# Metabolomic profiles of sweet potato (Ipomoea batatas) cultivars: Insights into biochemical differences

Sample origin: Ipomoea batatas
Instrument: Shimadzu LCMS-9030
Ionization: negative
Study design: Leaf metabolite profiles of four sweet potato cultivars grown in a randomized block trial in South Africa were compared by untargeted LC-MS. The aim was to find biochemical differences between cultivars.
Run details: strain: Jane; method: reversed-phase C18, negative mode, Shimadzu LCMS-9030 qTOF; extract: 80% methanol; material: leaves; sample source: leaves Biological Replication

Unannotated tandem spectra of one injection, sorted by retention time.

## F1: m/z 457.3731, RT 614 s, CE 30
309.4626 19
367.3044 21
385.3146 100
457.3721 53

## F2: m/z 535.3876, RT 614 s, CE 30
489.3800 100

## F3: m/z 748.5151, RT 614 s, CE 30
712.5408 100

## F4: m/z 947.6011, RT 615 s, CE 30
100.9334 41
130.9438 100
131.9440 36

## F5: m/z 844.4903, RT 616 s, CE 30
100.9331 57
130.9440 100
248.1166 7
467.5160 8

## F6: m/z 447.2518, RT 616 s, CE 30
279.2329 100

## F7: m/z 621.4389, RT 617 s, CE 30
159.0869 100

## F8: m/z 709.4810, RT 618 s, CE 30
279.2330 100
709.4789 17

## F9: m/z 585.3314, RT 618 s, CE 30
143.0538 5
159.0843 100

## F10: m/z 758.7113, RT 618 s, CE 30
101.0246 6
119.0344 6
179.0558 8
271.2284 4
532.4744 46
550.4838 17
712.5381 100

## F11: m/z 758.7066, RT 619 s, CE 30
119.0343 8
179.0561 5
532.4736 41
550.4860 17
712.5380 100
712.7048 6

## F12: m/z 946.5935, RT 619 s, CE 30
100.9335 39
130.9437 100

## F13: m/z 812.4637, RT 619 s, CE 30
776.4435 100
812.4619 71

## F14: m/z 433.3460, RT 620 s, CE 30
152.9956 90
265.1555 33
433.3492 100

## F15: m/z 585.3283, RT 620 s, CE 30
159.0841 100

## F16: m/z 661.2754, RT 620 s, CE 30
152.9964 91
171.0059 100
264.3774 15
433.2378 53

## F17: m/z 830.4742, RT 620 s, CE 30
116.9282 100

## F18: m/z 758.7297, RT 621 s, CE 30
113.0232 5
119.0344 6
179.0565 8
532.4743 40
550.4857 17
712.5380 100

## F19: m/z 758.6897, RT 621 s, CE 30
119.0344 7
179.0560 7
532.4746 38
550.4841 15
712.5385 100

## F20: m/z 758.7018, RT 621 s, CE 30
119.0343 6
179.0562 7
532.4741 34
550.4836 15
712.5381 100

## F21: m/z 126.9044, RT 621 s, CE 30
126.9043 100

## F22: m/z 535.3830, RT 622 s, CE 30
489.3812 100

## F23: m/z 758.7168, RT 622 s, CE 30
119.0342 5
179.0556 6
532.4733 39
550.4844 19
712.5376 100

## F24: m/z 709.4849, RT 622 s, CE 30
279.2329 100
709.4829 10

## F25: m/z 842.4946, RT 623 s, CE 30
128.9490 100
672.9484 19

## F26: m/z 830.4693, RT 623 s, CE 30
116.9279 100

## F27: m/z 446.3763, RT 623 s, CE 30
163.0751 36
446.3797 100

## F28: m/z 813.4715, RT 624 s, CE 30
489.2110 46
777.4437 75
813.4644 100

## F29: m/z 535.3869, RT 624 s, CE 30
489.3821 100

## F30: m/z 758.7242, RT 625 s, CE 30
119.0347 6
179.0571 6
532.4747 39
550.4848 15
712.5380 100
